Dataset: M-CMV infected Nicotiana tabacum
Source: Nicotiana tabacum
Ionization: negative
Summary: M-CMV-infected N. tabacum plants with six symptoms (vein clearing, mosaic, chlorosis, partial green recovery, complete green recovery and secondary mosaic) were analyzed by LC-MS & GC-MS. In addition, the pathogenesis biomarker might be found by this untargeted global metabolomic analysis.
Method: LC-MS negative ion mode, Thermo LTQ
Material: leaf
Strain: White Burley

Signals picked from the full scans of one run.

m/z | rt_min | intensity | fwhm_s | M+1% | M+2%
509.1 | 3.17 | 7.0e3 | 2 | 27 | -
328.1 | 3.17 | 6.6e3 | 3 | 29 | 16
326.0 | 3.17 | 5.1e3 | 3 | 36 | -
627.1 | 3.18 | 1.3e4 | 2 | 27 | 4
777.8 | 3.18 | 1.1e4 | 2 | 34 | -
625.0 | 3.18 | 1.1e4 | 2 | 38 | -
226.2 | 3.19 | 1.0e4 | 2 | - | -
350.2 | 3.19 | 8.3e3 | 2 | 21 | -
839.4 | 3.20 | 8.5e3 | 2 | 58 | 16
725.4 | 3.20 | 4.9e3 | 2 | 47 | -
229.1 | 3.21 | 6.7e3 | 3 | 18 | -
698.3 | 3.24 | 3.4e4 | 2 | 39 | 12
535.3 | 3.25 | 3.4e4 | 3 | 26 | 6
598.1 | 3.25 | 9.3e3 | 3 | 27 | 10
382.1 | 3.26 | 5.3e3 | 2 | 28 | -
417.2 | 3.31 | 8.2e3 | 3 | 30 | -
803.0 | 3.32 | 7.3e3 | 3 | 40 | -
837.3 | 3.32 | 6.6e3 | 2 | 46 | 13
821.3 | 3.35 | 8.2e3 | 2 | 45 | 16
417.3 | 3.36 | 3.0e4 | 2 | 21 | 6
449.3 | 3.45 | 5.4e4 | 3 | 22 | 9
411.0 | 3.46 | 1.8e4 | 2 | 22 | -
455.0 | 3.46 | 1.3e4 | 3 | - | -
484.1 | 3.51 | 2.6e4 | 2 | 23 | -
486.2 | 3.51 | 9.7e3 | 2 | 23 | -
144.2 | 3.54 | 1.6e4 | 3 | - | -
431.3 | 3.58 | 1.7e4 | 2 | 24 | -
490.4 | 3.58 | 5.2e3 | 3 | 34 | -
835.3 | 3.61 | 5.1e3 | 2 | 49 | -
431.3 | 3.64 | 4.8e4 | 2 | 27 | 5
413.2 | 3.64 | 9.8e3 | 2 | 26 | 11
215.2 | 3.64 | 7.2e3 | 2 | 5 | -
821.4 | 3.66 | 1.3e5 | 2 | 42 | 14
895.4 | 3.66 | 6.7e3 | 2 | 56 | 14
843.2 | 3.66 | 5.2e3 | 3 | 64 | 20
698.3 | 3.68 | 7.9e3 | 3 | 38 | 12
350.1 | 3.70 | 5.5e3 | 3 | 20 | -
648.9 | 3.72 | 1.1e4 | 2 | 34 | 10
587.4 | 3.77 | 9.2e3 | 2 | 38 | -
803.4 | 3.81 | 2.6e4 | 2 | 49 | 13
835.4 | 3.82 | 1.3e5 | 2 | 48 | 12
401.4 | 3.82 | 1.0e4 | 2 | 10 | -
369.0 | 3.86 | 2.2e4 | 2 | 22 | -
587.1 | 3.88 | 5.1e3 | 4 | 37 | -
146.0 | 3.89 | 5.4e3 | 58 | - | -
805.4 | 3.90 | 8.1e3 | 3 | 44 | 14
445.3 | 3.91 | 5.1e3 | 2 | 28 | -
413.2 | 3.94 | 1.5e4 | 2 | 19 | 8
424.9 | 3.94 | 5.7e3 | 3 | 18 | 12
601.4 | 3.95 | 9.7e3 | 2 | 38 | 10
357.2 | 3.95 | 7.3e3 | 2 | 16 | 12
819.3 | 3.98 | 1.2e4 | 2 | 46 | 17
371.2 | 4.04 | 2.0e4 | 2 | 23 | -
242.2 | 4.07 | 3.5e4 | 3 | 16 | -
472.4 | 4.12 | 5.4e3 | 4 | 42 | -
907.7 | 4.14 | 1.5e4 | 3 | - | -
263.1 | 4.14 | 5.1e3 | 2 | - | -
158.1 | 4.15 | 1.6e6 | 2 | 8 | 1
805.4 | 4.15 | 2.0e5 | 2 | 49 | 13
827.4 | 4.15 | 9.4e3 | 2 | 37 | -
204.1 | 4.15 | 6.1e3 | 2 | 24 | -
156.5 | 4.15 | 7.2e4 | 2 | - | -
327.3 | 4.16 | 2.4e5 | 4 | 17 | 3
155.3 | 4.16 | 1.0e4 | 3 | - | -
349.2 | 4.16 | 5.3e3 | 3 | 28 | -
411.0 | 4.16 | 4.9e3 | 4 | 25 | -
93.0 | 4.17 | 2.2e4 | 286 | - | -
926.3 | 4.19 | 1.2e4 | 5 | - | -
803.4 | 4.20 | 5.4e3 | 5 | - | -
203.1 | 4.21 | 7.2e3 | 2 | - | -
321.2 | 4.21 | 5.7e3 | 2 | - | -
173.1 | 4.26 | 5.7e3 | 2 | - | -
835.4 | 4.28 | 1.2e4 | 2 | 46 | 11
329.3 | 4.28 | 8.1e3 | 2 | 20 | -
399.2 | 4.28 | 9.9e3 | 2 | 19 | -
382.9 | 4.34 | 5.4e3 | 2 | 20 | -
371.2 | 4.37 | 6.6e3 | 2 | 23 | 28
329.3 | 4.39 | 6.3e4 | 2 | 19 | 4
803.4 | 4.42 | 2.4e5 | 2 | 42 | 12
401.4 | 4.42 | 1.1e4 | 2 | - | -
825.3 | 4.42 | 1.0e4 | 2 | 45 | 16
329.3 | 4.45 | 4.7e4 | 2 | 18 | -
353.2 | 4.45 | 2.4e4 | 2 | 24 | 5
456.4 | 4.49 | 5.1e3 | 2 | 26 | -
311.2 | 4.52 | 2.0e4 | 2 | 19 | -
83.0 | 4.53 | 7.0e3 | 112 | 7 | -
341.3 | 4.59 | 9.7e3 | 2 | 28 | -
309.2 | 4.61 | 2.3e4 | 2 | 19 | -
579.3 | 4.63 | 5.9e3 | 2 | 22 | -
309.2 | 4.66 | 3.6e4 | 2 | 20 | -
555.3 | 4.69 | 7.0e3 | 2 | 30 | 8
157.1 | 4.70 | 1.5e4 | 2 | - | -
187.1 | 4.72 | 7.8e3 | 2 | - | -
715.0 | 4.73 | 1.2e4 | 2 | 38 | 11
293.2 | 4.75 | 2.4e5 | 2 | 16 | 2
587.0 | 4.75 | 1.5e4 | 2 | 36 | 13
377.0 | 4.75 | 1.2e4 | 2 | 24 | 6
395.3 | 4.75 | 7.1e3 | 2 | 19 | 17
569.1 | 4.75 | 8.0e3 | 2 | 31 | -
305.2 | 4.76 | 5.6e3 | 2 | - | -
309.2 | 4.78 | 1.3e4 | 2 | - | -
423.3 | 4.80 | 5.0e3 | 2 | 27 | -
447.3 | 4.83 | 1.2e4 | 2 | 24 | 8
508.2 | 4.83 | 5.9e3 | 2 | 31 | -
311.3 | 4.84 | 1.1e4 | 2 | 19 | -
501.3 | 4.85 | 5.5e3 | 2 | 41 | -
483.1 | 4.89 | 2.6e4 | 2 | 25 | 7
311.3 | 4.89 | 1.5e4 | 2 | 18 | -
197.1 | 4.89 | 9.2e3 | 2 | - | -
505.4 | 4.89 | 6.4e3 | 2 | 38 | -
423.4 | 4.89 | 1.1e4 | 2 | 27 | 16
309.2 | 4.92 | 2.0e4 | 2 | 21 | -
503.4 | 4.94 | 1.3e4 | 2 | 26 | -
291.2 | 4.94 | 1.9e4 | 2 | 15 | -
437.3 | 4.96 | 6.4e3 | 4 | - | -
569.3 | 4.97 | 1.3e4 | 2 | 29 | 9
190.2 | 4.98 | 4.0e5 | 2 | 11 | 2
189.3 | 4.98 | 8.1e4 | 2 | - | -
188.2 | 4.98 | 9.1e3 | 2 | - | -
226.2 | 4.99 | 1.2e4 | 2 | - | -
699.1 | 4.99 | 7.8e3 | 2 | 31 | -
171.2 | 5.00 | 7.8e3 | 3 | - | -
309.3 | 5.01 | 1.2e4 | 3 | - | -
250.3 | 5.02 | 5.9e3 | 2 | - | -
505.5 | 5.02 | 5.1e3 | 4 | 38 | -
380.6 | 5.03 | 7.6e3 | 2 | - | -
337.2 | 5.04 | 3.8e4 | 2 | 20 | 11
311.3 | 5.04 | 1.3e4 | 3 | 22 | -
697.1 | 5.04 | 7.9e3 | 2 | - | -
292.2 | 5.04 | 6.6e3 | 2 | - | -
491.5 | 5.04 | 6.2e3 | 2 | 37 | 14
428.5 | 5.04 | 5.3e3 | 4 | - | -
277.2 | 5.05 | 1.1e4 | 2 | 21 | -
523.2 | 5.06 | 5.4e3 | 2 | 32 | -
447.4 | 5.08 | 2.0e4 | 3 | 23 | 17
179.1 | 5.09 | 2.8e4 | 3 | 9 | -
483.2 | 5.09 | 1.7e4 | 3 | 24 | -
697.1 | 5.09 | 1.1e4 | 2 | 26 | -
267.3 | 5.09 | 5.9e3 | 3 | - | -
482.4 | 5.09 | 5.1e3 | 3 | - | -
437.4 | 5.10 | 1.5e4 | 2 | 25 | -
365.4 | 5.10 | 5.6e3 | 2 | 30 | -
269.3 | 5.11 | 8.4e3 | 3 | - | -
194.2 | 5.11 | 6.7e3 | 2 | 24 | 10
291.3 | 5.12 | 6.2e4 | 2 | 25 | -
293.3 | 5.13 | 8.6e4 | 1 | 19 | -
315.4 | 5.13 | 3.6e4 | 2 | 22 | -
699.1 | 5.13 | 3.0e4 | 1 | 25 | -
277.2 | 5.13 | 1.5e4 | 2 | 27 | -
309.3 | 5.13 | 8.8e3 | 5 | - | -
313.4 | 5.14 | 1.9e4 | 6 | 23 | -
607.1 | 5.16 | 1.1e4 | 2 | 32 | 10
315.4 | 5.18 | 4.2e4 | 2 | 22 | 15
593.2 | 5.19 | 9.8e3 | 2 | 34 | -
309.3 | 5.19 | 6.8e3 | 2 | - | -
321.2 | 5.20 | 2.3e4 | 2 | 22 | -
293.3 | 5.20 | 2.2e4 | 2 | 20 | -
635.3 | 5.20 | 1.6e4 | 2 | 30 | -
263.3 | 5.20 | 1.0e4 | 3 | - | -
456.8 | 5.21 | 2.8e4 | 2 | - | -
311.3 | 5.21 | 2.0e4 | 3 | 22 | -
413.0 | 5.21 | 1.2e4 | 1 | 37 | -
343.3 | 5.21 | 8.4e3 | 2 | 30 | -
633.1 | 5.22 | 9.2e3 | 2 | 41 | -
775.5 | 5.22 | 7.3e3 | 2 | 44 | -
341.4 | 5.22 | 5.7e3 | 3 | - | -
319.4 | 5.22 | 5.0e3 | 2 | - | -
222.4 | 5.23 | 1.0e4 | 2 | - | -
621.1 | 5.24 | 9.0e4 | 2 | 31 | 8
199.1 | 5.24 | 6.0e4 | 2 | 15 | -
699.2 | 5.24 | 3.4e4 | 1 | - | -
698.5 | 5.24 | 5.5e3 | 2 | - | -
295.3 | 5.26 | 1.1e5 | 3 | 21 | -
297.4 | 5.27 | 8.5e4 | 4 | 19 | -
277.3 | 5.27 | 4.9e4 | 2 | 20 | -
385.3 | 5.27 | 1.7e4 | 2 | 19 | -
338.9 | 5.27 | 7.7e3 | 1 | - | -
249.4 | 5.28 | 1.2e4 | 2 | - | -
265.3 | 5.29 | 1.2e5 | 2 | 13 | 6
358.8 | 5.29 | 1.6e4 | 2 | 30 | -
307.2 | 5.29 | 7.3e3 | 2 | - | -
327.0 | 5.30 | 1.9e4 | 2 | - | -
900.9 | 5.30 | 1.2e4 | 1 | 44 | -
663.1 | 5.30 | 1.1e4 | 1 | 31 | 12
634.6 | 5.30 | 2.8e4 | 3 | - | -
321.3 | 5.30 | 1.7e4 | 2 | 18 | -
627.5 | 5.30 | 8.7e3 | 2 | 47 | -
681.2 | 5.30 | 5.6e3 | 2 | 51 | -
250.5 | 5.30 | 5.0e3 | 5 | - | -
635.2 | 5.31 | 2.7e5 | 2 | 27 | 7
238.5 | 5.31 | 1.6e4 | 2 | 21 | -
551.2 | 5.31 | 1.3e4 | 2 | 24 | -
691.5 | 5.31 | 5.3e3 | 7 | - | -
243.2 | 5.31 | 5.0e3 | 4 | - | -
213.2 | 5.32 | 4.0e5 | 1 | 14 | 2
947.0 | 5.32 | 9.2e3 | 2 | 50 | -
271.3 | 5.33 | 7.5e3 | 2 | - | -
299.4 | 5.34 | 3.1e4 | 2 | - | -
293.3 | 5.34 | 2.5e4 | 2 | 22 | -
372.6 | 5.34 | 1.1e4 | 5 | - | -
